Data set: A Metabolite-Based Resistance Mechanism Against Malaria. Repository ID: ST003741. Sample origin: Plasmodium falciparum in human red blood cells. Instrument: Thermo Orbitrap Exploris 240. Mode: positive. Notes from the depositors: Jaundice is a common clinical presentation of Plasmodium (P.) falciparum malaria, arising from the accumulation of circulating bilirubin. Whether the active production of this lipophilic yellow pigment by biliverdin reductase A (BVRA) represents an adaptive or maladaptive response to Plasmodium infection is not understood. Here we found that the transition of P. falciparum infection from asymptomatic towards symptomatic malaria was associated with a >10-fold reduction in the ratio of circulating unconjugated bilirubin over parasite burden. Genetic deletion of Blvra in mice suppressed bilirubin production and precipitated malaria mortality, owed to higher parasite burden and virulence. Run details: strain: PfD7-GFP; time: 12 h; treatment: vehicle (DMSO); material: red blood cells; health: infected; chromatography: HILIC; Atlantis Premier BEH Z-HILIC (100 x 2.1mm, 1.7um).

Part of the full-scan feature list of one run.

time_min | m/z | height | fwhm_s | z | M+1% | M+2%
0.04 | 328.9148 | 2.3e5 | 5 | - | - | -
0.04 | 287.8884 | 2.0e5 | 4 | - | - | -
0.06 | 85.0759 | 4.2e5 | 4 | - | - | -
0.06 | 110.0198 | 2.6e5 | 5 | - | - | -
0.06 | 89.5065 | 1.8e5 | 5 | - | - | -
0.06 | 98.5118 | 9.7e4 | 4 | - | - | -
0.06 | 124.0868 | 6.7e4 | 4 | - | - | -
0.07 | 140.9614 | 7.2e4 | 5 | - | - | -
0.09 | 83.0602 | 2.3e5 | 6 | - | - | -
0.12 | 393.3383 | 1.1e5 | 41 | - | - | -
0.46 | 85.0758 | 2.7e5 | 4 | - | - | -
0.72 | 680.4787 | 4.9e5 | 6 | 1 | 32 | 9
0.72 | 663.4520 | 2.8e5 | 6 | 1 | 41 | 11
0.72 | 554.1747 | 2.5e5 | 5 | 1 | 40 | -
0.72 | 628.1934 | 2.3e5 | 4 | 1 | 44 | 31
0.72 | 707.4896 | 1.8e5 | 5 | 1 | 41 | -
0.72 | 84.0805 | 1.7e5 | 46 | - | - | -
0.72 | 702.2120 | 1.4e5 | 4 | 1 | 57 | 41
0.72 | 721.5052 | 9.8e4 | 5 | 1 | 58 | -
0.72 | 776.2303 | 7.8e4 | 4 | 3 | 84 | -
0.72 | 371.1003 | 6.6e4 | 5 | - | - | -
0.74 | 448.2896 | 4.4e5 | 5 | 1 | 26 | -
0.74 | 425.2138 | 3.4e5 | 5 | 1 | 24 | -
0.74 | 637.4669 | 2.7e5 | 6 | 2 | 76 | -
0.74 | 645.4644 | 2.2e5 | 6 | 2 | 70 | -
0.74 | 441.1876 | 1.5e5 | 6 | 1 | 23 | -
0.74 | 747.5322 | 1.3e5 | 6 | 2 | 87 | -
0.74 | 769.5451 | 1.0e5 | 6 | 2 | 73 | -
0.74 | 750.4052 | 9.4e4 | 6 | 1 | 46 | 45
0.74 | 548.3923 | 6.1e4 | 5 | - | - | -
0.74 | 755.5298 | 5.8e4 | 6 | 2 | 107 | -
0.75 | 556.4407 | 3.4e5 | 6 | 1 | 34 | -
0.75 | 600.4668 | 3.1e5 | 5 | 1 | 31 | -
0.75 | 659.4799 | 3.0e5 | 5 | 2 | 73 | -
0.75 | 623.4514 | 2.7e5 | 5 | 2 | 61 | -
0.75 | 615.4537 | 2.6e5 | 6 | 2 | 66 | -
0.75 | 601.4382 | 2.5e5 | 6 | 2 | 74 | -
0.75 | 579.4253 | 2.3e5 | 6 | 2 | 58 | -
0.75 | 593.4408 | 2.3e5 | 6 | 2 | 75 | -
0.75 | 667.4774 | 2.2e5 | 5 | 2 | 71 | -
0.75 | 703.5061 | 2.1e5 | 6 | 2 | 82 | -
0.75 | 557.4121 | 2.1e5 | 5 | 2 | 59 | -
0.75 | 681.4931 | 2.0e5 | 5 | 2 | 87 | -
0.75 | 689.4904 | 1.9e5 | 6 | 2 | 67 | -
0.75 | 535.3991 | 1.8e5 | 6 | 2 | 56 | -
0.75 | 725.5191 | 1.8e5 | 6 | 2 | 78 | -
0.75 | 571.4277 | 1.6e5 | 6 | 2 | 58 | -
0.75 | 408.3675 | 1.6e5 | 6 | 1 | 31 | -
0.75 | 549.4147 | 1.6e5 | 5 | 2 | 62 | -
0.75 | 688.5189 | 1.4e5 | 6 | 1 | 36 | -
0.75 | 711.5032 | 1.3e5 | 6 | 2 | 81 | -
0.75 | 513.3861 | 1.2e5 | 6 | 2 | 59 | -
0.75 | 485.3551 | 1.2e5 | 5 | 2 | 50 | -
0.75 | 603.4174 | 1.0e5 | 5 | 2 | 76 | -
0.75 | 463.3418 | 1.0e5 | 6 | - | - | -
0.75 | 732.5452 | 1.0e5 | 5 | 1 | 39 | -
0.75 | 536.3888 | 9.8e4 | 4 | - | - | -
0.75 | 491.3731 | 9.8e4 | 6 | 2 | 58 | -
0.75 | 507.3678 | 9.4e4 | 5 | 2 | 47 | -
0.75 | 355.2812 | 9.3e4 | 5 | - | - | -
0.75 | 733.5169 | 9.2e4 | 6 | 2 | 81 | -
0.75 | 584.4720 | 8.9e4 | 6 | - | - | -
0.75 | 470.3495 | 8.0e4 | 5 | - | - | -
0.75 | 492.3627 | 8.0e4 | 5 | - | - | -
0.75 | 406.2791 | 7.9e4 | 5 | - | - | -
0.75 | 527.4016 | 7.9e4 | 6 | 2 | 70 | -
0.75 | 514.3756 | 7.7e4 | 5 | 2 | 66 | -
0.75 | 529.3810 | 6.9e4 | 5 | - | - | -
0.75 | 658.5083 | 6.7e4 | 6 | - | - | -
0.75 | 628.4980 | 6.6e4 | 6 | - | - | -
0.75 | 558.4015 | 6.3e4 | 4 | - | - | -
0.75 | 441.3289 | 6.2e4 | 4 | - | - | -
0.77 | 378.3570 | 5.2e5 | 5 | 1 | 26 | -
0.77 | 424.3625 | 4.9e5 | 6 | 1 | 23 | -
0.77 | 380.3363 | 4.7e5 | 6 | 1 | 22 | -
0.77 | 468.3885 | 4.4e5 | 6 | 1 | 27 | -
0.77 | 512.4145 | 3.9e5 | 6 | 1 | 30 | -
0.77 | 308.2789 | 3.1e5 | 5 | - | - | -
0.77 | 319.2837 | 2.7e5 | 6 | 1 | 21 | -
0.77 | 394.3520 | 2.5e5 | 6 | 1 | 25 | -
0.77 | 644.4929 | 2.3e5 | 6 | 1 | 28 | -
0.77 | 364.3414 | 2.1e5 | 6 | 1 | 23 | -
0.77 | 471.3393 | 2.1e5 | 6 | 2 | 48 | -
0.77 | 537.3786 | 1.7e5 | 6 | 2 | 51 | -
0.77 | 493.3524 | 1.7e5 | 6 | 2 | 60 | -
0.77 | 515.3653 | 1.6e5 | 6 | 2 | 55 | -
0.77 | 449.3262 | 1.5e5 | 6 | 2 | 52 | -
0.77 | 452.3937 | 1.5e5 | 6 | 1 | 26 | -
0.77 | 558.4192 | 1.5e5 | 6 | 1 | 36 | -
0.77 | 291.2525 | 1.4e5 | 5 | - | - | -
0.77 | 559.3915 | 1.3e5 | 6 | 2 | 72 | -
0.77 | 581.4045 | 1.2e5 | 6 | 2 | 50 | -
0.77 | 322.2946 | 1.2e5 | 5 | - | - | -
0.77 | 496.4198 | 1.1e5 | 7 | 1 | 28 | -
0.77 | 540.4459 | 9.2e4 | 7 | 1 | 26 | -
0.77 | 363.3097 | 8.2e4 | 6 | - | - | -
0.77 | 678.1816 | 8.0e4 | 6 | - | - | -
0.77 | 371.2550 | 7.6e4 | 6 | - | - | -
0.77 | 614.4824 | 7.5e4 | 7 | - | - | -
0.77 | 427.3136 | 7.2e4 | 5 | 2 | 54 | -
0.77 | 625.4306 | 6.9e4 | 6 | 2 | 81 | -
0.77 | 352.3051 | 6.9e4 | 6 | - | - | -
0.77 | 274.1460 | 6.9e4 | 7 | - | - | -
0.77 | 305.2681 | 6.9e4 | 6 | - | - | -
0.78 | 500.3784 | 3.3e5 | 5 | 1 | 26 | -
0.78 | 343.1281 | 2.8e5 | 5 | 1 | 18 | -
0.78 | 299.1822 | 2.0e5 | 5 | - | - | -
0.78 | 661.1545 | 1.3e5 | 6 | 1 | 41 | -
0.78 | 368.2635 | 1.2e5 | 6 | - | - | -
0.78 | 359.1593 | 9.3e4 | 6 | - | - | -
0.78 | 460.2683 | 8.6e4 | 5 | - | - | -
0.78 | 301.1540 | 8.5e4 | 6 | - | - | -
0.78 | 296.2578 | 6.5e4 | 7 | - | - | -
0.80 | 171.1376 | 5.4e5 | 5 | - | - | -
0.80 | 442.3365 | 4.8e5 | 5 | 1 | 26 | -
0.80 | 329.1489 | 4.8e5 | 6 | 1 | 19 | -
0.80 | 254.1018 | 4.0e5 | 5 | 1 | 14 | -
0.80 | 269.1280 | 3.5e5 | 5 | 1 | 16 | -
0.80 | 322.2581 | 3.4e5 | 5 | - | - | -
0.80 | 432.2372 | 1.8e5 | 5 | 1 | 36 | -
0.80 | 208.0964 | 1.6e5 | 5 | - | - | -
0.80 | 210.1121 | 1.5e5 | 5 | - | - | -
0.80 | 178.0859 | 1.5e5 | 5 | - | - | -
0.80 | 271.1072 | 1.5e5 | 4 | - | - | -
0.80 | 331.1283 | 1.2e5 | 10 | - | - | -
0.80 | 293.1954 | 1.1e5 | 5 | - | - | -
0.80 | 315.1561 | 1.0e5 | 4 | - | - | -
0.80 | 338.2530 | 8.7e4 | 6 | - | - | -
0.80 | 299.1384 | 7.9e4 | 5 | - | - | -
0.82 | 625.1770 | 2.0e5 | 8 | 1 | 32 | 51
0.82 | 392.2173 | 1.9e5 | 5 | - | - | -
0.82 | 255.1123 | 1.9e5 | 7 | - | - | -
0.82 | 367.2682 | 1.4e5 | 6 | - | - | -
0.82 | 404.2060 | 1.3e5 | 5 | 1 | 33 | -
0.82 | 369.1413 | 1.1e5 | 5 | - | - | -
0.82 | 361.1751 | 1.0e5 | 6 | - | - | -
0.82 | 629.1727 | 7.7e4 | 7 | 1 | 41 | -
0.82 | 198.1121 | 7.4e4 | 6 | - | - | -
0.82 | 310.2219 | 7.0e4 | 8 | - | - | -
0.82 | 382.2792 | 6.9e4 | 7 | - | - | -
0.82 | 611.2488 | 6.8e4 | 6 | - | - | -
0.83 | 80.0493 | 5.3e5 | 7 | 1 | 7 | -
0.83 | 384.2949 | 5.3e5 | 5 | 1 | 18 | -
0.83 | 99.0995 | 4.3e5 | 7 | - | - | -
0.83 | 228.1954 | 3.6e5 | 9 | 1 | 14 | -
0.83 | 375.1543 | 3.3e5 | 7 | 1 | 18 | -
0.83 | 83.0601 | 2.5e5 | 63 | - | - | -
0.83 | 182.1535 | 2.5e5 | 5 | - | - | -
0.83 | 214.1797 | 2.2e5 | 5 | - | - | -
0.83 | 240.0862 | 2.0e5 | 7 | - | - | -
0.83 | 324.2374 | 1.4e5 | 5 | - | - | -
0.83 | 244.1539 | 7.9e4 | 5 | - | - | -
0.83 | 227.1274 | 6.8e4 | 6 | - | - | -
0.83 | 287.1385 | 6.1e4 | 6 | - | - | -
0.85 | 345.1438 | 4.6e5 | 5 | 1 | 16 | -
0.85 | 184.0964 | 4.5e5 | 4 | - | - | -
0.85 | 194.0808 | 3.0e5 | 6 | - | - | -
0.85 | 152.0703 | 2.5e5 | 5 | - | - | -
0.85 | 82.0649 | 2.5e5 | 7 | - | - | -
0.85 | 200.1641 | 2.0e5 | 5 | - | - | -
0.85 | 249.1692 | 1.9e5 | 3 | - | - | -
0.85 | 272.1124 | 1.9e5 | 6 | - | - | -
0.85 | 226.1797 | 1.7e5 | 5 | - | - | -
0.85 | 207.1587 | 1.3e5 | 3 | - | - | -
0.85 | 116.1067 | 1.0e5 | 10 | - | - | -
0.85 | 331.2085 | 9.9e4 | 4 | - | - | -
0.85 | 354.2843 | 9.2e4 | 4 | - | - | -
0.85 | 231.1586 | 7.5e4 | 4 | - | - | -
0.85 | 478.1963 | 7.0e4 | 6 | 1 | 49 | -
0.85 | 266.1957 | 6.2e4 | 4 | - | - | -
0.86 | 244.1903 | 1.9e5 | 5 | - | - | -
0.86 | 356.2636 | 6.3e4 | 5 | - | - | -
0.86 | 317.1488 | 6.0e4 | 6 | - | - | -
0.88 | 196.0964 | 5.4e5 | 4 | - | - | -
0.88 | 224.0913 | 5.3e5 | 5 | - | - | -
0.88 | 377.1700 | 3.1e5 | 5 | 1 | 20 | -
0.88 | 296.2425 | 2.0e5 | 4 | - | - | -
0.88 | 273.1667 | 1.9e5 | 4 | - | - | -
0.88 | 295.2110 | 1.6e5 | 4 | - | - | -
0.88 | 316.1174 | 1.3e5 | 4 | - | - | -
0.88 | 186.1485 | 1.1e5 | 6 | - | - | -
0.88 | 624.1695 | 1.1e5 | 8 | - | - | -
0.88 | 285.1228 | 8.2e4 | 7 | - | - | -
0.88 | 312.2375 | 7.7e4 | 6 | - | - | -
0.88 | 230.1746 | 6.9e4 | 6 | - | - | -
0.88 | 242.2837 | 6.3e4 | 12 | - | - | -
0.88 | 422.2277 | 6.3e4 | 5 | - | - | -
0.88 | 325.2479 | 6.2e4 | 5 | - | - | -
0.89 | 393.1650 | 5.0e5 | 5 | - | - | -
0.89 | 424.3414 | 4.8e5 | 4 | 1 | 25 | -
0.89 | 172.1329 | 4.6e5 | 5 | 1 | 10 | -
0.89 | 414.3570 | 3.8e5 | 5 | - | - | -
0.89 | 317.1125 | 2.4e5 | 5 | - | - | -
0.89 | 228.1226 | 2.1e5 | 4 | - | - | -
0.89 | 198.1484 | 1.8e5 | 5 | - | - | -
0.89 | 242.1019 | 1.8e5 | 5 | - | - | -
0.89 | 355.1257 | 1.7e5 | 4 | - | - | -
0.89 | 216.1590 | 1.7e5 | 5 | - | - | -
0.89 | 407.1805 | 1.6e5 | 4 | - | - | -
0.89 | 421.1597 | 1.1e5 | 5 | - | - | -
0.89 | 528.2331 | 9.4e4 | 4 | - | - | -
0.89 | 489.3135 | 7.9e4 | 6 | - | - | -
0.89 | 494.1913 | 6.0e4 | 5 | - | - | -
0.91 | 237.1692 | 5.5e5 | 5 | - | - | -
0.91 | 176.0702 | 4.7e5 | 4 | - | - | -
0.91 | 314.2167 | 4.7e5 | 3 | - | - | -
0.91 | 268.1750 | 4.1e5 | 4 | - | - | -
0.91 | 298.1855 | 3.5e5 | 5 | - | - | -
0.91 | 372.3101 | 2.7e5 | 4 | - | - | -
0.91 | 386.3258 | 2.7e5 | 4 | - | - | -
0.91 | 398.3257 | 2.4e5 | 4 | - | - | -
0.91 | 244.1175 | 2.1e5 | 4 | - | - | -
0.91 | 401.2613 | 1.9e5 | 4 | - | - | -
0.91 | 654.1313 | 1.8e5 | 3 | - | - | -
0.91 | 254.1594 | 1.8e5 | 6 | - | - | -
0.91 | 312.2011 | 1.7e5 | 3 | - | - | -
0.91 | 423.2744 | 1.5e5 | 4 | - | - | -
0.91 | 379.2481 | 1.4e5 | 4 | - | - | -
0.91 | 228.2681 | 1.3e5 | 5 | - | - | -
0.91 | 349.1387 | 1.3e5 | 5 | - | - | -
0.91 | 445.2873 | 1.3e5 | 4 | - | - | -
0.91 | 412.3414 | 1.2e5 | 4 | - | - | -
0.91 | 650.4375 | 1.2e5 | 4 | - | - | -
0.91 | 342.2116 | 9.2e4 | 5 | - | - | -
0.91 | 402.3568 | 9.2e4 | 5 | - | - | -
0.91 | 228.1590 | 6.8e4 | 5 | - | - | -
0.92 | 608.3837 | 5.6e5 | 4 | - | - | -
0.92 | 391.1492 | 4.7e5 | 3 | - | - | -
0.92 | 170.1172 | 4.3e5 | 4 | - | - | -
0.92 | 228.2318 | 4.2e5 | 4 | - | - | -
0.92 | 214.1070 | 3.9e5 | 4 | - | - | -
0.92 | 363.1545 | 3.8e5 | 3 | - | - | -
0.92 | 253.1641 | 3.8e5 | 5 | - | - | -
0.92 | 223.1536 | 3.8e5 | 4 | - | - | -
0.92 | 287.0802 | 3.7e5 | 4 | - | - | -
0.92 | 652.4100 | 3.3e5 | 4 | - | - | -
0.92 | 328.2323 | 3.1e5 | 4 | - | - | -
0.92 | 282.1906 | 3.1e5 | 4 | - | - | -
0.92 | 619.1624 | 3.0e5 | 5 | - | - | -
0.92 | 190.0859 | 2.9e5 | 4 | - | - | -
0.92 | 230.2474 | 2.8e5 | 5 | - | - | -
0.92 | 347.1230 | 2.7e5 | 4 | - | - | -
0.92 | 238.1645 | 2.7e5 | 3 | - | - | -
0.92 | 202.1798 | 2.7e5 | 5 | - | - | -
0.92 | 188.1278 | 2.6e5 | 4 | - | - | -
0.92 | 230.1019 | 2.5e5 | 3 | - | - | -
0.92 | 139.1227 | 2.3e5 | 3 | - | - | -
0.92 | 232.1181 | 1.9e5 | 4 | - | - | -
0.92 | 326.2168 | 1.9e5 | 3 | - | - | -
0.92 | 226.1646 | 1.9e5 | 3 | - | - | -
0.92 | 246.0968 | 1.7e5 | 5 | - | - | -
0.92 | 407.1442 | 1.7e5 | 3 | - | - | -
0.92 | 222.1485 | 1.6e5 | 5 | - | - | -
0.92 | 379.1493 | 1.5e5 | 8 | - | - | -
0.92 | 267.1796 | 1.5e5 | 3 | - | - | -
0.92 | 183.1488 | 1.5e5 | 4 | - | - | -
0.92 | 154.0860 | 1.4e5 | 5 | - | - | -
0.92 | 318.2268 | 1.4e5 | 5 | - | - | -
0.92 | 381.1650 | 1.3e5 | 4 | - | - | -
0.92 | 272.1852 | 1.3e5 | 5 | - | - | -
0.92 | 188.1642 | 1.3e5 | 3 | - | - | -
0.92 | 216.1954 | 1.2e5 | 5 | - | - | -
0.92 | 274.2008 | 1.2e5 | 4 | - | - | -
0.92 | 228.0862 | 1.1e5 | 3 | - | - | -
0.92 | 244.1539 | 1.1e5 | 4 | - | - | -
0.92 | 518.3158 | 1.1e5 | 5 | - | - | -
0.92 | 409.1596 | 1.1e5 | 5 | - | - | -
0.92 | 167.1540 | 1.1e5 | 3 | - | - | -
0.92 | 184.1328 | 9.7e4 | 6 | - | - | -
0.92 | 664.1600 | 8.6e4 | 5 | - | - | -
0.92 | 377.1336 | 8.2e4 | 5 | - | - | -
0.92 | 562.3421 | 8.0e4 | 3 | - | - | -
0.92 | 211.1438 | 6.7e4 | 7 | - | - | -
0.92 | 202.1432 | 6.7e4 | 8 | - | - | -
0.92 | 243.2062 | 6.7e4 | 3 | - | - | -
0.92 | 210.0757 | 6.6e4 | 4 | - | - | -
0.92 | 672.4072 | 6.5e4 | 4 | - | - | -
0.94 | 190.9790 | 4.7e5 | 5 | - | - | -
0.94 | 192.9759 | 3.0e5 | 4 | - | - | -
0.94 | 122.0962 | 2.8e5 | 4 | - | - | -
0.94 | 151.0962 | 2.6e5 | 11 | - | - | -
0.94 | 125.1071 | 2.2e5 | 3 | - | - | -
0.94 | 302.1957 | 2.0e5 | 8 | - | - | -
0.94 | 181.9879 | 1.7e5 | 6 | - | - | -
0.94 | 258.1695 | 1.4e5 | 5 | - | - | -
0.94 | 178.1223 | 1.3e5 | 5 | - | - | -
0.94 | 203.1082 | 1.1e5 | 3 | - | - | -
0.94 | 636.3337 | 1.1e5 | 3 | - | - | -
0.94 | 206.1383 | 8.6e4 | 3 | - | - | -
0.94 | 215.1248 | 7.9e4 | 4 | - | - | -
0.94 | 138.0911 | 6.5e4 | 6 | - | - | -
0.95 | 76.0391 | 4.6e5 | 56 | - | - | -
0.95 | 185.9830 | 4.4e5 | 6 | - | - | -
0.95 | 186.9806 | 3.1e5 | 7 | - | - | -
0.95 | 90.0547 | 2.5e5 | 15 | - | - | -
0.95 | 167.0125 | 1.5e5 | 6 | - | - | -
0.95 | 116.0703 | 1.1e5 | 14 | - | - | -
0.95 | 494.8109 | 7.3e4 | 4 | - | - | -
0.95 | 139.9876 | 6.8e4 | 8 | - | - | -
0.95 | 223.9880 | 6.8e4 | 7 | - | - | -
0.95 | 118.1224 | 6.6e4 | 7 | - | - | -
0.97 | 132.1016 | 3.1e5 | 18 | 1 | 8 | -
0.97 | 97.0758 | 2.0e5 | 13 | 1 | 6 | -
0.97 | 100.1118 | 1.9e5 | 15 | - | - | -
0.97 | 225.1263 | 6.2e4 | 8 | - | - | -
0.98 | 128.0703 | 8.6e4 | 14 | - | - | -
0.98 | 144.0652 | 7.8e4 | 18 | - | - | -
1.00 | 64.0156 | 1.2e5 | 71 | - | - | -
1.00 | 74.0599 | 1.2e5 | 12 | - | - | -
1.01 | 118.0860 | 2.5e5 | 19 | 1 | 5 | -
1.01 | 90.0911 | 1.1e5 | 21 | - | - | -
1.01 | 131.1176 | 8.8e4 | 23 | - | - | -
1.03 | 79.0209 | 2.9e5 | 3 | - | - | -
1.05 | 80.0492 | 3.1e5 | 7 | - | - | -
1.05 | 243.1824 | 6.3e4 | 12 | 2 | 25 | -
1.06 | 175.0862 | 3.7e5 | 6 | - | - | -
1.06 | 123.0550 | 3.6e5 | 8 | - | - | -
1.08 | 114.0659 | 2.5e5 | 61 | - | - | -
1.08 | 81.0167 | 2.1e5 | 3 | - | - | -
1.09 | 173.0780 | 2.3e5 | 11 | 1 | 8 | -
1.09 | 168.1227 | 9.5e4 | 11 | - | - | -
1.09 | 189.0520 | 6.9e4 | 11 | - | - | -
1.11 | 232.1539 | 9.9e4 | 12 | 1 | 15 | -
1.14 | 61.0105 | 9.9e4 | 10 | - | - | -
1.18 | 150.0546 | 3.0e5 | 18 | - | - | -
1.20 | 393.3383 | 7.1e4 | 23 | - | - | -
1.21 | 172.1329 | 1.7e5 | 10 | 1 | 11 | -
1.23 | 168.0652 | 3.8e5 | 17 | 1 | 10 | -
1.23 | 139.1227 | 8.8e4 | 12 | - | - | -
1.24 | 375.3210 | 2.1e5 | 18 | 1 | 21 | 9
1.28 | 88.0754 | 2.9e5 | 31 | - | - | -
1.28 | 115.1227 | 1.0e5 | 17 | - | - | -
1.31 | 394.3522 | 1.1e5 | 31 | - | - | -
1.31 | 360.3618 | 9.7e4 | 19 | 1 | 23 | -
1.32 | 287.1537 | 7.2e4 | 27 | 1 | 20 | -
1.32 | 74.0972 | 7.2e4 | 4 | - | - | -
1.37 | 708.5099 | 3.4e5 | 16 | 1 | 51 | -
1.37 | 315.1333 | 1.0e5 | 6 | - | - | -
1.37 | 343.3312 | 6.5e4 | 18 | 1 | 31 | -
1.38 | 80.0243 | 5.5e5 | 4 | - | - | -
1.38 | 146.9801 | 8.7e4 | 10 | - | - | -
1.38 | 352.2322 | 7.7e4 | 15 | - | - | -
1.38 | 310.2218 | 7.4e4 | 6 | - | - | -
1.40 | 182.0808 | 4.4e5 | 9 | - | - | -
1.40 | 144.9819 | 2.1e5 | 9 | - | - | -
1.40 | 432.2794 | 1.4e5 | 17 | - | - | -
1.40 | 364.3414 | 9.3e4 | 20 | - | - | -
1.41 | 344.2272 | 2.8e5 | 12 | 1 | 17 | -
1.41 | 283.1746 | 2.5e5 | 6 | 1 | 12 | -
1.41 | 388.2533 | 2.2e5 | 12 | - | - | -
1.41 | 393.1649 | 2.2e5 | 4 | 1 | 18 | -
1.41 | 198.0757 | 1.6e5 | 4 | - | - | -
1.41 | 328.2324 | 1.5e5 | 7 | - | - | -
1.41 | 253.2634 | 1.2e5 | 17 | - | - | -
1.41 | 476.3055 | 1.1e5 | 13 | 1 | 24 | -
1.41 | 228.2681 | 9.9e4 | 15 | - | - | -
1.43 | 170.1172 | 4.9e5 | 4 | - | - | -
1.43 | 428.3726 | 4.8e5 | 3 | 1 | 34 | -
1.43 | 212.0913 | 4.8e5 | 4 | - | - | -
1.43 | 361.1388 | 3.8e5 | 4 | - | - | -
1.43 | 167.1539 | 2.7e5 | 5 | - | - | -
1.43 | 188.1277 | 2.5e5 | 5 | - | - | -
1.43 | 261.1303 | 2.0e5 | 3 | - | - | -
1.43 | 214.2525 | 1.1e5 | 8 | - | - | -
1.43 | 269.2583 | 7.1e4 | 4 | - | - | -
1.44 | 619.1622 | 5.0e5 | 6 | 1 | 37 | -
1.44 | 277.1042 | 2.0e5 | 4 | - | - | -
1.46 | 217.1042 | 2.5e5 | 4 | - | - | -
1.46 | 284.1869 | 1.6e5 | 5 | - | - | -
1.46 | 664.1592 | 1.5e5 | 16 | - | - | -
1.46 | 452.3936 | 9.4e4 | 41 | - | - | -
1.46 | 182.1899 | 7.9e4 | 5 | - | - | -
1.46 | 133.0856 | 7.8e4 | 7 | - | - | -
1.46 | 283.1904 | 7.1e4 | 5 | - | - | -
1.46 | 194.1171 | 6.9e4 | 5 | - | - | -
1.46 | 200.2369 | 6.5e4 | 4 | - | - | -
1.47 | 68.5757 | 5.6e5 | 4 | - | - | -
1.47 | 233.0781 | 2.8e5 | 4 | - | - | -
1.47 | 212.1488 | 2.4e5 | 5 | - | - | -
1.47 | 89.0595 | 9.6e4 | 4 | - | - | -
1.47 | 177.1116 | 7.3e4 | 5 | - | - | -
1.49 | 661.2334 | 1.9e5 | 9 | 1 | 48 | -
1.49 | 301.9569 | 1.4e5 | 5 | - | - | -
1.49 | 705.2420 | 6.4e4 | 4 | - | - | -
1.51 | 287.0802 | 2.4e5 | 15 | - | - | -
1.51 | 496.4198 | 8.8e4 | 23 | - | - | -
1.51 | 288.2527 | 7.5e4 | 4 | - | - | -
1.52 | 68.2426 | 4.9e5 | 4 | - | - | -
1.52 | 228.1953 | 2.8e5 | 124 | - | - | -
1.52 | 779.1321 | 2.4e5 | 5 | 1 | 49 | -
1.52 | 803.2958 | 2.2e5 | 7 | - | - | -
1.52 | 526.4304 | 1.2e5 | 95 | - | - | -
1.52 | 512.4145 | 1.1e5 | 36 | - | - | -
1.52 | 384.2948 | 1.0e5 | 17 | - | - | -
1.52 | 540.4459 | 8.1e4 | 22 | - | - | -
1.54 | 617.2049 | 4.4e5 | 14 | - | - | -
1.54 | 186.2212 | 4.3e5 | 7 | - | - | -
1.54 | 698.0895 | 1.6e5 | 5 | - | - | -
1.54 | 652.1478 | 1.5e5 | 16 | - | - | -
1.55 | 76.0391 | 4.9e5 | 9 | - | - | -
